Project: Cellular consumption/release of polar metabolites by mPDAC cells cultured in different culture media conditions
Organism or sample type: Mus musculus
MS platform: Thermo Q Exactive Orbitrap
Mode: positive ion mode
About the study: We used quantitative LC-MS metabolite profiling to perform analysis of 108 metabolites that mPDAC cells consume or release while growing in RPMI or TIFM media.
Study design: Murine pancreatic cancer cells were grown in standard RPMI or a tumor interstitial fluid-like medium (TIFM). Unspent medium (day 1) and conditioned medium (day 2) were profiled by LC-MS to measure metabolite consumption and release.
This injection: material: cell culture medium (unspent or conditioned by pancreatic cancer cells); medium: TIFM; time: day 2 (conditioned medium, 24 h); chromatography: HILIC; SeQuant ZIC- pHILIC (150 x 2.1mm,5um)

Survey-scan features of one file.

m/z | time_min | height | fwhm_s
189.149 | 6.31 | 1.5e5 | 7
172.054 | 6.35 | 7.0e5 | 22
144.102 | 6.35 | 6.3e5 | 8
156.077 | 6.35 | 1.7e5 | 20
238.181 | 6.35 | 1.4e5 | 14
85.194 | 6.35 | 1.0e5 | 12
204.102 | 6.37 | 5.0e5 | 18
119.090 | 6.37 | 3.6e5 | 5
148.118 | 6.37 | 1.2e5 | 14
204.139 | 6.39 | 9.4e5 | 14
204.156 | 6.39 | 6.7e5 | 12
135.067 | 6.39 | 5.4e5 | 12
553.830 | 6.39 | 3.5e5 | 8
662.507 | 6.39 | 3.2e5 | 8
130.050 | 6.39 | 2.6e5 | 9
541.364 | 6.39 | 1.6e5 | 8
87.603 | 6.39 | 1.3e5 | 26
185.129 | 6.41 | 1.8e5 | 25
138.028 | 6.41 | 1.4e5 | 7
144.102 | 6.43 | 8.6e5 | 11
102.092 | 6.43 | 5.1e5 | 9
191.111 | 6.43 | 3.5e5 | 45
166.090 | 6.43 | 3.4e5 | 13
162.113 | 6.43 | 3.1e5 | 18
213.154 | 6.43 | 2.8e5 | 14
638.344 | 6.43 | 1.7e5 | 6
271.359 | 6.45 | 1.8e5 | 20
117.451 | 6.45 | 1.5e5 | 15
72.699 | 6.45 | 1.5e5 | 8
127.073 | 6.47 | 6.4e5 | 12
100.112 | 6.47 | 4.6e5 | 15
145.050 | 6.47 | 4.4e5 | 17
261.122 | 6.47 | 2.9e5 | 33
199.181 | 6.47 | 2.9e5 | 32
350.414 | 6.47 | 2.7e5 | 15
320.606 | 6.47 | 1.7e5 | 6
78.099 | 6.47 | 1.3e5 | 17
86.060 | 6.49 | 3.1e5 | 25
150.077 | 6.49 | 2.8e5 | 14
105.999 | 6.49 | 1.8e5 | 8
